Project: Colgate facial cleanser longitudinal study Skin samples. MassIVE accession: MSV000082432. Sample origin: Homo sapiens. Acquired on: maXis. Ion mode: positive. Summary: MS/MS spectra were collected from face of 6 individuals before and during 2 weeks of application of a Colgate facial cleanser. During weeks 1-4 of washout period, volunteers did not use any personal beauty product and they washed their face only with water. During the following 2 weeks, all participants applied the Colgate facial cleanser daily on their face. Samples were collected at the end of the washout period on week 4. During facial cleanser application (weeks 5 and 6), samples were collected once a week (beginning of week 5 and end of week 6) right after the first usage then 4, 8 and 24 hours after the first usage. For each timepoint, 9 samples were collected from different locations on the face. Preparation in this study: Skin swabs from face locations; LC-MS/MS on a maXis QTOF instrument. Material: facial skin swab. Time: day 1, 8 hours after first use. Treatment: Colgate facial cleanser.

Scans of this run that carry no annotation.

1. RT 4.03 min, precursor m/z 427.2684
strong (>30%): 427.2683
medium (5-30%): 99.0427 107.0865 127.0711 175.1360 235.1094 245.0802 261.1087 391.2421 425.2028

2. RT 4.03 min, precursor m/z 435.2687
strong (>30%): 435.2718
medium (5-30%): 419.1994 433.2224 433.2505
weak (<5%): 210.0817 221.1124 261.1046 279.1860 295.0939 418.2638

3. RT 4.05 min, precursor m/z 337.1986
strong (>30%): 337.1978
medium (5-30%): 99.0819 149.0946 151.0752 162.0653 180.0780 180.0949 253.0932 299.2014 311.0569

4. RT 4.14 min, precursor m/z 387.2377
strong (>30%): 189.1114 387.2414
medium (5-30%): 162.0665 163.1139 172.0524 279.1482 293.2052 350.1232 353.2123 369.2688

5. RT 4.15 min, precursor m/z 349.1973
strong (>30%): 349.1960
medium (5-30%): 131.0827 173.1172 189.1154 195.1383 213.1476 277.2135 291.1554 295.2241 331.2247

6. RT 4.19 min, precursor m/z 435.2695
strong (>30%): 435.2688
medium (5-30%): 163.1093 239.1609 417.2577 419.2779 433.2502
weak (<5%): 165.0874 167.0710 181.0555 399.2428

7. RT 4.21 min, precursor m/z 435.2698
strong (>30%): 435.2686
medium (5-30%): 433.2447
weak (<5%): 195.0956 209.0836 226.0810 317.1631 321.2415 417.2521 418.2627 433.2130

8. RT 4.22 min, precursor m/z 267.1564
strong (>30%): 267.1559
medium (5-30%): 150.1047 151.0758 177.0998 186.1284 207.1084 207.1698 209.1187 222.1440 249.1472

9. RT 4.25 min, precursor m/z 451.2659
strong (>30%): 309.1657 449.2447 451.2668
medium (5-30%): 94.0407 167.1102 197.0930 249.1049 251.1285 333.0575 350.2015

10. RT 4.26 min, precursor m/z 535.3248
strong (>30%): 533.3098 535.3321
medium (5-30%): 137.0616 195.0391 195.1012 293.1764 309.1809 359.1719 419.2449 435.2322

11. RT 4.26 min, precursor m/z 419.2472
strong (>30%): 99.0841 149.0235 181.0535 191.0686 209.0837 226.0859 231.0998 363.1412 401.1590 401.1930

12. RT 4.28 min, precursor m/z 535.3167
strong (>30%): 533.3117 535.3218
medium (5-30%): 203.1001 209.1209 265.1502 291.1549 309.1651 393.2390 419.2545 477.2824

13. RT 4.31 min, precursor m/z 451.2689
strong (>30%): 227.1275 245.1352 449.2572 451.2667
medium (5-30%): 125.0591 183.0990 184.0691 233.0755 239.1269 415.2267

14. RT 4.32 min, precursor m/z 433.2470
strong (>30%): 171.1011 189.1144 227.1255 245.1371 415.2311
medium (5-30%): 143.1058 349.2050 416.2458 431.1951 431.2345

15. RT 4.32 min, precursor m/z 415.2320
strong (>30%): 125.1005 154.0955 183.1071 189.1095 191.0672 281.2056 301.1374 353.1608 397.1679 413.2075

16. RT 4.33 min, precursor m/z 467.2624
strong (>30%): 99.0435 465.2509 465.2832 467.2692
medium (5-30%): 137.0615 150.1029 189.0960 251.1387 395.2062 449.2692

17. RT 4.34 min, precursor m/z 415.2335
strong (>30%): 227.1267 415.2369
medium (5-30%): 104.0701 137.1032 164.1543 171.0969 181.0538 187.0888 233.0870 413.2599

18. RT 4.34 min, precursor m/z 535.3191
strong (>30%): 533.2902 535.3247
medium (5-30%): 267.1557 307.2050 309.1814 319.1559 335.1837 417.2250 501.3185 515.3008

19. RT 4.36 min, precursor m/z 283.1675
strong (>30%): 107.0480 189.1252
medium (5-30%): 105.0413 127.0722 167.1017 185.0812 237.1811 247.2003 267.2342 281.1750

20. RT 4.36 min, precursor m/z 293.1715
strong (>30%): 92.0526 163.0448 165.0998 176.1154 277.2162 293.1702
medium (5-30%): 155.1003 183.0996 225.0856 275.2028

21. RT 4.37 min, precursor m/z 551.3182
strong (>30%): 184.0738 249.1467 549.2991 549.3486 551.3173
medium (5-30%): 119.0880 179.0757 245.1355 309.1786 391.2066

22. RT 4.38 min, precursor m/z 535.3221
strong (>30%): 533.3054 535.3228
medium (5-30%): 177.0504 209.1534 211.1315 249.1491 251.0997 267.1593 337.1099 401.2301

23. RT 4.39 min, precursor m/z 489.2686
strong (>30%): 121.1068 162.1034 181.1226 185.0959 245.1391 283.1452 301.1647 453.2551 471.2641 472.2566

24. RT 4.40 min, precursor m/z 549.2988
strong (>30%): 191.1038 251.1278 323.1618 335.1875 547.2982 549.3019
medium (5-30%): 209.0748 393.2307 435.2556 547.3710

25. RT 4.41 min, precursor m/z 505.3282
strong (>30%): 505.3333
medium (5-30%): 503.2982
weak (<5%): 153.0844 166.0891 225.1458 247.1070 251.1197 253.1405 317.1370 468.2603

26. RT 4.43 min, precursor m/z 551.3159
strong (>30%): 290.2172 335.1935 549.3169 549.3694 551.3157
medium (5-30%): 143.1105 167.1136 291.2104 382.2820 535.2609

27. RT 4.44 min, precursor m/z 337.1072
strong (>30%): 337.1025
medium (5-30%): 85.0574 111.0817 123.0772 129.0918 167.0687 209.0762 318.2075 335.1828 335.2219

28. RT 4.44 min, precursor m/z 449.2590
strong (>30%): 449.2631
medium (5-30%): 85.0633 156.0802 164.1046 191.1070 193.1209 250.1643 278.1544 431.2710 447.2380

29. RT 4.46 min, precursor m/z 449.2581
strong (>30%): 449.2558
medium (5-30%): 163.0754 193.1144 249.1436 307.1577 349.1944 351.2122 405.2708 447.2392 447.2831

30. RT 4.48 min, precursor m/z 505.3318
strong (>30%): 505.3318
medium (5-30%): 97.0655 125.0978 195.0774 203.1429 347.2105 403.2454 422.1361 487.2561 503.2774

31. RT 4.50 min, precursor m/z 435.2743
strong (>30%): 167.1075 433.2478
medium (5-30%): 153.0904 187.1517 225.0770 241.1627 271.0905 335.1646 403.2336 433.2825

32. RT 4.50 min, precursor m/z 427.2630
strong (>30%): 97.1039 125.0936 152.0762 177.0963 189.1251 196.0971 213.1122 215.1426 249.1242 275.1294

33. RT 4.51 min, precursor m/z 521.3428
strong (>30%): 519.3224 521.3401
medium (5-30%): 93.0687 143.1055 167.1098 209.1022 222.1506 309.1962 503.3364 519.2388

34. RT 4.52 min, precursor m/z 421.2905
strong (>30%): 421.2899
medium (5-30%): 127.1147 135.1145 143.1060 149.0581 203.1201 243.1560 363.2206 403.2788 419.2595

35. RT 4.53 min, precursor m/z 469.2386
strong (>30%): 121.1088 190.0870 212.0929 259.0994 325.1623 339.1952 374.2540 393.1964 454.2276 467.2492

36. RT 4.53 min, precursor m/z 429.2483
strong (>30%): 105.0761 109.0680 235.2100 296.1954 303.2055 333.2043 353.0597 395.2820 411.2488 413.2600

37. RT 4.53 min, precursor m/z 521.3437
strong (>30%): 519.3188 521.3381
medium (5-30%): 201.1228 245.1236 266.1263 331.1953 403.2740 476.3065 501.2806 503.3320

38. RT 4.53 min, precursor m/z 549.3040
strong (>30%): 193.1181 207.0999 225.1069 249.1012 491.2775 533.3638 534.3371 547.2987 547.3481 549.3049

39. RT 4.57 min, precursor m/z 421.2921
strong (>30%): 240.2341 419.2371 419.2753 421.2891
medium (5-30%): 213.1136 223.1454 231.1389 251.1674 303.2317 402.2286

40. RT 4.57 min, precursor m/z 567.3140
strong (>30%): 251.1288 252.1306 265.1349 281.1143 323.1490 564.3314 565.2956 565.3654 567.3089
medium (5-30%): 165.0898

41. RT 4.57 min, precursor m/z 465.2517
strong (>30%): 81.0676 174.1350 223.0849 289.1695 307.1283 428.2602 449.2610 463.2283 463.2664 463.3078

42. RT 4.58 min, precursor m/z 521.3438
strong (>30%): 519.2892 519.3232 521.3404
medium (5-30%): 123.0495 172.1017 181.0549 229.1069 291.1636 291.1967 362.2091

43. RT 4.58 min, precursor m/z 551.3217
strong (>30%): 549.3091 551.3210
medium (5-30%): 155.0993 191.1042 225.1073 249.1166 265.1390 335.1827 363.2125 549.3933

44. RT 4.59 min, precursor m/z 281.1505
strong (>30%): 121.0644 125.0909 127.0815 133.0956 151.1500 155.0721 181.1273 207.0978 213.0873 223.1940

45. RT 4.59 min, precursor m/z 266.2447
strong (>30%): 266.2418
medium (5-30%): 123.0465 164.1234 180.1080 236.2318 248.2335 264.2297
weak (<5%): 113.0544 173.1374 207.0978

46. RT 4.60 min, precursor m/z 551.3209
strong (>30%): 135.0758 335.1791 393.2269 549.3026 549.3384 549.3683 551.3162
medium (5-30%): 151.0747 215.1369 266.2462

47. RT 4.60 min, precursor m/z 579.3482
strong (>30%): 577.3167 579.3447
medium (5-30%): 165.0533 219.0930 227.1626 266.2497 281.1405 519.2860 561.3533 576.3347

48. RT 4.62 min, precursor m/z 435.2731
strong (>30%): 435.2673
medium (5-30%): 104.0609 121.0295 134.1113 273.1391 319.1894 342.1839 381.2095 417.2564 433.2504

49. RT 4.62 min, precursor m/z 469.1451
strong (>30%): 175.0601 177.1629 197.0744 219.0917 240.2393 255.1534 431.2708 445.2359 467.2406 467.3132

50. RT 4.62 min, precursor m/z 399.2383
strong (>30%): 211.1261 397.1722 399.2368
medium (5-30%): 93.0619 144.1075 183.1008 193.1170 227.1279 270.1113 287.2003

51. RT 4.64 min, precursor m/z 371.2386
strong (>30%): 371.2383
medium (5-30%): 112.0835 121.0566 139.0467 157.0900 165.0669 238.1673 265.1548 353.2327 354.2241

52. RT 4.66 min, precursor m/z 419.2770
strong (>30%): 419.2719
medium (5-30%): 97.0611 161.0855 209.0705 233.1268 285.1310 384.1473 403.2167 417.2211 417.2465

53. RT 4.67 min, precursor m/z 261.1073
strong (>30%): 135.1140 141.0880 179.1430 189.1738 214.2195 259.2034

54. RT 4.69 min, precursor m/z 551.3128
strong (>30%): 549.3685 551.3119
medium (5-30%): 99.0420 125.0928 251.1197 335.1807 349.1990 492.2620 549.2485 549.2971

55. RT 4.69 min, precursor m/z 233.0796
strong (>30%): 121.1037 123.1104 183.0272 219.0148
medium (5-30%): 139.1075

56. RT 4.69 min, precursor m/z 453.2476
strong (>30%): 451.2827 453.2538
medium (5-30%): 91.0592 159.0590 227.1379 277.1920 362.1879 419.2404 433.2568 451.2187

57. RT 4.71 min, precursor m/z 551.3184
strong (>30%): 549.3013 549.3524 551.3112
medium (5-30%): 137.0993 199.1125 227.1232 253.1385 309.1528 377.1886 475.2556

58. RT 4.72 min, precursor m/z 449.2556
strong (>30%): 159.1121 174.0684 281.1071 291.1595 334.1759 335.2307 349.2091 414.2101 447.2227 447.2638

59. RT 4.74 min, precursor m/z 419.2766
strong (>30%): 135.1191 195.1077 232.1116 261.1044 319.1846 364.2130 401.3116 402.2468 417.2330 417.2733

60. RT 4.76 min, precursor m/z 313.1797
strong (>30%): 149.0597 313.1837
medium (5-30%): 105.0329 135.1149 155.1086 223.1366 225.1124 252.2216 295.2350 311.2404

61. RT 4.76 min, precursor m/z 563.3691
strong (>30%): 563.3721
medium (5-30%): 561.2913 561.3414
weak (<5%): 189.1274 293.1439 337.0980 371.1367 371.1573 505.3079 561.2510

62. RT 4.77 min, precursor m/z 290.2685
strong (>30%): 242.2428 254.2480 272.2536 273.1855
medium (5-30%): 189.1249 227.0701 243.2471 245.1870 271.2423 273.2661

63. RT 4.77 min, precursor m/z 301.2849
strong (>30%): 240.2311
medium (5-30%): 241.2305
weak (<5%): 129.0546 177.0560 183.1718 208.1768 256.1514 265.2569 267.1681 285.1850

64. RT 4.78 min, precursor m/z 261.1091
strong (>30%): 261.1123
medium (5-30%): 99.0438 107.0839 116.0706 165.1212 177.1539 202.1526 228.1635 259.0912 259.2009

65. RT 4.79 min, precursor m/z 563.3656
strong (>30%): 563.3740
medium (5-30%): 99.0453 109.1021 167.0708 307.1989 335.2121 364.2410 460.3568 560.3478 561.3345

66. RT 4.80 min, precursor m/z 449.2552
strong (>30%): 121.0416 431.2540 447.2690 449.2515
medium (5-30%): 107.0448 109.1048 174.0754 174.1012 403.2368 433.2553

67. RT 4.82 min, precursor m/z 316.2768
strong (>30%): 280.2561
medium (5-30%): 149.0539 207.0910 214.2153 248.2278 250.2412 250.2588 251.2386 277.1045 298.2831

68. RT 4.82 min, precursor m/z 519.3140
strong (>30%): 519.3127
medium (5-30%): 93.0660 109.0667 151.0680 168.9883 187.1443 191.1185 279.1685 501.2986 517.3013

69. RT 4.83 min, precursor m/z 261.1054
strong (>30%): 95.0743 109.1032 153.0960 166.1699 180.0327 201.1293 201.1751 202.1132 227.1689 244.1946

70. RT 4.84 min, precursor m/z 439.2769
strong (>30%): 207.1317 239.1738 422.2317 439.2747
medium (5-30%): 91.0506 93.0737 97.0907 127.1095 149.1289 251.1870

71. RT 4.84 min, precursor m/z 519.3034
strong (>30%): 109.1091 112.0906 163.0678 219.0470 231.1399 301.1663 483.2565 517.2457 517.2925 517.3312

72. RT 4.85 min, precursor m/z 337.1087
strong (>30%): 335.2075
medium (5-30%): 99.0370 187.0993 198.9729 235.1355 287.1493 291.1495 319.1578 335.2455
weak (<5%): 169.0931

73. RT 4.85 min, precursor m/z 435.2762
strong (>30%): 433.2404
medium (5-30%): 101.0664 127.0745 157.0760 177.1350 209.1031 255.2218 263.1127 306.1906 394.1951

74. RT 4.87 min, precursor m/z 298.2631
strong (>30%): 280.2557 298.2591
medium (5-30%): 178.1522 227.0040 248.2439 250.2470 260.2284 278.2080 279.2183 281.2531

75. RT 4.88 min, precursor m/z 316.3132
strong (>30%): 280.2461 280.2932
medium (5-30%): 250.2387 250.2735 278.2788 281.2573 281.2946 298.2494 298.3070 316.3149

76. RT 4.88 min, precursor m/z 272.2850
strong (>30%): 272.2857
medium (5-30%): 104.0691 117.0495 117.0668 139.1280 230.2355
weak (<5%): 118.0639 153.1680 161.1147 219.0868

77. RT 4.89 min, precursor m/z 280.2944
strong (>30%): 95.0451 95.0795 97.0656 130.8666 165.1540 175.1379 248.2370 262.2587 263.2486 278.2600

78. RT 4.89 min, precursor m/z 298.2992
strong (>30%): 279.2307 280.2526 281.2452
medium (5-30%): 107.0888 178.1555 197.1966 257.2474 257.3021 279.2550 281.3249

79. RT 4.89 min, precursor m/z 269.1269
strong (>30%): 95.0959 105.0854 120.0891 177.1331 213.1920 233.2280 247.2138 249.1420 251.2435 267.1867

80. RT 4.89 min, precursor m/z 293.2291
strong (>30%): 107.0449 177.1431 177.1808 275.2190 277.2290
medium (5-30%): 113.0901 123.0966 124.0847 165.0903 191.1527

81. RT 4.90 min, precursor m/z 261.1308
strong (>30%): 116.0487 145.0904 186.1462 186.2016 196.2193 197.0795 203.1697 221.0762 245.1290 253.1089

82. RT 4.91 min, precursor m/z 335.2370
strong (>30%): 335.2365
medium (5-30%): 98.0945 172.1324 224.1323 225.1457 258.1102 259.1484 333.1578 333.2002 333.2227

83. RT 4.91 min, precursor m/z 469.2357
strong (>30%): 175.1234 185.1594 225.1322 225.1674 245.1426 391.2917 413.3040 453.3848 467.2584 467.3311

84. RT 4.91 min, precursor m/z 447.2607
strong (>30%): 125.1120 203.1323 227.1184 227.1539 245.1491 259.1658 429.2667 429.3148 447.2657
medium (5-30%): 445.2741

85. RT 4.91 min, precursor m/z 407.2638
strong (>30%): 407.2617
medium (5-30%): 107.0862 161.1037 167.0951 171.1477 249.1653 267.1719 343.2457 389.2543 405.2671

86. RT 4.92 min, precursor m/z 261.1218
strong (>30%): 107.0785 163.1277 173.1287 225.1566 229.0386 242.2266 243.1729 244.1712 245.1643 259.2420

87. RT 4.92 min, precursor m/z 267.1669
strong (>30%): 267.1689
medium (5-30%): 99.0502 151.0840 153.0629 205.1983 206.1646 209.1319 233.1523 249.1955 251.2154

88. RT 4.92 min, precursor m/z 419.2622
strong (>30%): 95.0875 189.0489 227.1416 235.1534 259.0987 269.2310 283.1909 401.2676 417.2532 417.2979

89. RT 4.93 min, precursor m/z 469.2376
strong (>30%): 81.0655 162.1318 171.1001 171.1361 225.1275 245.1479 267.1182 365.2277 449.2812 467.2531

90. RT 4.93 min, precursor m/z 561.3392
strong (>30%): 193.1219 277.1476 543.3250 559.3184 561.3389
medium (5-30%): 95.0893 209.1542 229.1347 347.2122 443.2432

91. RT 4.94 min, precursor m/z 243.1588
strong (>30%): 243.1626
medium (5-30%): 123.0839 129.0907 133.1044 155.1052 197.1409 197.1603 198.1709 225.1550

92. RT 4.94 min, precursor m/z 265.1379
strong (>30%): 99.0566 123.1169 136.8403 186.9251 191.1329 211.1503 220.1204 229.1990 245.0582

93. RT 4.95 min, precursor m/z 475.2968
strong (>30%): 115.0159 229.1447 277.0823 285.1346 319.2372 333.1983 359.1042 457.3172 473.2332 473.2911

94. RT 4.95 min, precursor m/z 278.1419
strong (>30%): 109.1129 133.1195 147.0854 154.0990 165.1199 171.1235 216.1754 233.1227 245.0523 257.0999

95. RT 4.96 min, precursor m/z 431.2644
strong (>30%): 261.1063 431.2678
medium (5-30%): 178.1280 183.1096 217.0752 317.1817 321.1330 429.2007 429.2499 429.2856

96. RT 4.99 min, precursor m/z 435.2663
strong (>30%): 433.2651 435.2637
medium (5-30%): 139.0400 187.0746 227.1389 234.1381 320.1025 405.1836 416.2337 433.3195

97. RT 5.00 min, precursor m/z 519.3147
strong (>30%): 519.3215
medium (5-30%): 403.2467 517.3136
weak (<5%): 171.1411 173.1334 375.1943 449.3022 461.2953 501.3351 517.3666

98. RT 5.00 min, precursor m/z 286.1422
strong (>30%): 201.0526 286.1464
medium (5-30%): 135.0474 135.1175 167.1009 179.1421 199.0439 240.2252 267.2039 277.1340

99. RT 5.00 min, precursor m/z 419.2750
strong (>30%): 417.2215 419.2704
medium (5-30%): 97.1114 105.0734 108.0748 143.0769 245.1034 253.0508 259.1016 417.3004

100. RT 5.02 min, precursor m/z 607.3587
strong (>30%): 607.3659
weak (<5%): 307.1992 337.0974 437.2310 463.2361 589.3562 591.3256 604.3541 605.3076 605.3801

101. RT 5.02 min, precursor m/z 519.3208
strong (>30%): 517.2730 517.3193 519.3143
medium (5-30%): 159.1209 165.0958 223.1282 249.1603 289.0911 291.1476 333.1748

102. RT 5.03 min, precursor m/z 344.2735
strong (>30%): 163.0723 344.2712
medium (5-30%): 85.0311 137.0946 139.1181 183.1026 226.2026 240.2238 241.2081 342.2804

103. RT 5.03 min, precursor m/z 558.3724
strong (>30%): 123.0779 137.0993 171.1358 191.1315 277.1625 279.1970 541.2368 541.3176 542.3488 556.3326

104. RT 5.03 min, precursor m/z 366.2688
strong (>30%): 110.0711 156.0761 366.2679
medium (5-30%): 111.0764 121.0390 166.0937 187.1040 348.2455 349.2624 364.1958

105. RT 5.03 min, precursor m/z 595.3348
strong (>30%): 120.0595 189.0921 293.2094 351.1829 369.2393 378.2805 515.2817 593.3250 593.3648 595.3273

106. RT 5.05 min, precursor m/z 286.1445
strong (>30%): 201.0603 286.1482
medium (5-30%): 151.1168 171.0441 173.0616 208.2086 240.2376 255.0339 267.1602 267.2033

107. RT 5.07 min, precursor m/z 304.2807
strong (>30%): 95.0514 97.0642 113.0697 137.0625 147.1197 201.1494 217.1214 268.2687 286.2791 287.2115

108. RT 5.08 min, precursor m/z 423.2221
strong (>30%): 421.2473 421.2767 423.2260
medium (5-30%): 141.1315 147.0718 161.0953 207.0899 224.1697 251.1298 365.0677

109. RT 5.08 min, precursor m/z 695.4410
strong (>30%): 695.4340
medium (5-30%): 161.1002 199.1007 245.1377 289.1397 311.1078 312.1330 549.3578 661.4536 693.4034

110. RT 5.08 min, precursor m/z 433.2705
strong (>30%): 431.2451 433.2692
medium (5-30%): 251.1183 251.1833 254.2554 312.2605 383.2125 415.2882 431.2972 431.3320

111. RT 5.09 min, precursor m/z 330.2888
strong (>30%): 294.2797
medium (5-30%): 253.1729 264.2689 265.2733 276.2692 292.2650 293.2172 295.2822 311.2212 312.2937

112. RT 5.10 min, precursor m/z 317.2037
strong (>30%): 149.0591 259.1733 299.2072 317.2036
medium (5-30%): 147.0838 173.1343 183.1463 279.2362 281.2497 299.1653

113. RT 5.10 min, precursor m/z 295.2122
strong (>30%): 85.0505 109.1010 173.1298 241.2024 259.1683 265.2311 277.1832 277.2274 293.1822 293.2325

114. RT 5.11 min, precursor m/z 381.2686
strong (>30%): 381.2676
medium (5-30%): 211.1386 379.2578
weak (<5%): 109.1083 177.1286 224.0886 227.1823 242.0946 327.2503 329.2578

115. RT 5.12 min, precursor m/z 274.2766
strong (>30%): 230.0031 256.2698
medium (5-30%): 109.0950 147.1135 149.0972 169.0979 191.0302 198.2262 226.2542 257.2679

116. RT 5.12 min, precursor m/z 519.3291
strong (>30%): 517.3214 519.3317
medium (5-30%): 161.1347 209.1036 231.1306 236.1526 291.1528 361.2409 403.2716 501.3384

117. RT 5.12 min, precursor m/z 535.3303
strong (>30%): 194.0475 279.1772 533.2191 533.3354 533.3747 535.3323
medium (5-30%): 94.0671 225.0828 333.2182 393.2478

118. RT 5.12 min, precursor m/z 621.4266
strong (>30%): 307.1888 331.9635 333.2133 335.2230 381.2501 477.9816 584.3143 619.3797 619.3943
medium (5-30%): 517.3251
